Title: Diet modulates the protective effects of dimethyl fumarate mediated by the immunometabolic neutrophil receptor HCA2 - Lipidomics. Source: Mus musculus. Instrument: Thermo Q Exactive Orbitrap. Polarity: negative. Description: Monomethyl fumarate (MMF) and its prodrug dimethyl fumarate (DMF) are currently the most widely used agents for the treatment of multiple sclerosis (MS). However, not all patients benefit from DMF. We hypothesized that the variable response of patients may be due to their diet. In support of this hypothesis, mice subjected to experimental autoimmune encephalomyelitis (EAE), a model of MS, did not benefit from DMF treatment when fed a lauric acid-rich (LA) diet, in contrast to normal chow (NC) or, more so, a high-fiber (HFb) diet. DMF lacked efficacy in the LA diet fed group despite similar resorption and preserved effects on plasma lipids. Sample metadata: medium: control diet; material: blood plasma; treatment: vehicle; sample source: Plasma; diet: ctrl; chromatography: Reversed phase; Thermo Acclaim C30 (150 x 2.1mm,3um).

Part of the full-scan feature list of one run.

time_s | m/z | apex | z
877 | 510.8832 | 4.7e4 | -
877 | 898.6552 | 4.6e4 | 1
877 | 1272.4696 | 4.4e4 | -
877 | 835.6310 | 4.4e4 | -
883 | 914.5527 | 3.7e5 | -
883 | 1333.5869 | 3.4e5 | -
883 | 982.5372 | 3.2e5 | -
883 | 1211.6305 | 1.9e5 | 1
887 | 1592.2547 | 5.7e5 | 1
887 | 704.5610 | 5.2e5 | 1
887 | 824.6632 | 4.5e5 | 1
887 | 1007.6653 | 4.4e5 | 1
887 | 983.6199 | 3.2e5 | -
887 | 2010.2828 | 3.2e5 | 1
887 | 1075.6557 | 2.8e5 | -
887 | 936.6299 | 2.7e5 | 1
887 | 2754.9436 | 2.6e5 | 1
887 | 1143.6403 | 2.4e5 | -
887 | 842.6299 | 2.3e5 | -
887 | 1025.5909 | 2.2e5 | -
887 | 1010.6386 | 1.7e5 | -
887 | 1199.6171 | 1.7e5 | -
887 | 1959.2829 | 1.6e5 | -
887 | 985.6239 | 1.5e5 | -
887 | 872.6387 | 1.4e5 | -
887 | 1932.2762 | 1.3e5 | -
887 | 1208.5717 | 8.4e4 | -
889 | 2295.5701 | 6.9e5 | 1
889 | 1942.2965 | 6.6e5 | 1
889 | 874.6658 | 6.6e5 | 1
889 | 666.5122 | 6.2e5 | -
889 | 901.7035 | 5.7e5 | 1
889 | 1679.6105 | 5.6e5 | -
889 | 920.6753 | 5.5e5 | 1
889 | 1578.1326 | 5.4e5 | -
889 | 915.6343 | 5.3e5 | 1
889 | 2686.9675 | 5.2e5 | 1
889 | 1238.7773 | 4.4e5 | -
889 | 361.1631 | 4.3e5 | 1
889 | 742.5397 | 3.9e5 | -
889 | 1713.1016 | 3.8e5 | -
889 | 293.1756 | 3.6e5 | -
889 | 942.6541 | 3.6e5 | 1
889 | 987.6328 | 3.2e5 | -
889 | 1682.3228 | 2.8e5 | 1
889 | 808.6189 | 2.2e5 | 1
889 | 2823.9448 | 2.2e5 | -
889 | 960.7048 | 2.1e5 | -
889 | 1817.2906 | 2.0e5 | -
889 | 798.5970 | 2.0e5 | -
889 | 1729.3130 | 1.9e5 | 1
889 | 802.5630 | 1.8e5 | 1
889 | 1820.3344 | 1.8e5 | 1
889 | 1307.2695 | 1.6e5 | -
889 | 1156.6706 | 1.5e5 | 1
889 | 1934.2732 | 1.3e5 | -
889 | 1619.2764 | 1.2e5 | -
893 | 840.6583 | 5.9e5 | 1
893 | 1610.6206 | 4.2e5 | 2
893 | 664.5895 | 4.1e5 | -
893 | 1713.6056 | 3.8e5 | -
893 | 1071.5912 | 3.4e5 | 1
893 | 2365.5662 | 3.2e5 | -
893 | 1002.6049 | 3.2e5 | -
893 | 794.6504 | 3.1e5 | -
893 | 1204.2808 | 3.0e5 | 2
893 | 1272.7742 | 2.8e5 | -
893 | 1017.6192 | 2.4e5 | -
893 | 1139.5801 | 1.8e5 | 1
893 | 1885.2737 | 1.8e5 | -
893 | 1070.5888 | 1.7e5 | -
893 | 2432.5415 | 1.6e5 | -
893 | 1055.6215 | 1.3e5 | -
893 | 1796.3023 | 1.3e5 | 1
893 | 1123.6093 | 1.1e5 | -
893 | 969.6884 | 1.1e5 | -
893 | 1888.3206 | 1.1e5 | 1
897 | 1618.8761 | 4.0e5 | 1
897 | 1131.6302 | 2.6e5 | -
897 | 1051.6082 | 2.3e5 | 1
897 | 1119.5944 | 2.0e5 | 1
897 | 2078.2688 | 1.9e5 | 1
897 | 650.6100 | 1.6e5 | -
897 | 1144.6432 | 1.3e5 | -
897 | 1865.2858 | 1.2e5 | 1
897 | 1279.6166 | 1.2e5 | -
900 | 1265.5995 | 5.2e5 | 1
900 | 992.7128 | 2.7e5 | 1
900 | 774.5464 | 2.7e5 | 1
900 | 928.6273 | 2.1e5 | 1
900 | 984.6264 | 2.1e5 | -
900 | 970.5994 | 2.0e5 | 1
900 | 1334.5899 | 1.8e5 | -
900 | 840.6123 | 1.7e5 | -
900 | 800.6175 | 1.4e5 | -
900 | 996.6158 | 1.1e5 | 1
900 | 1716.2971 | 9.0e4 | -
900 | 1188.5872 | 9.0e4 | -
902 | 1644.3381 | 6.3e5 | 1
902 | 638.5735 | 6.0e5 | 1
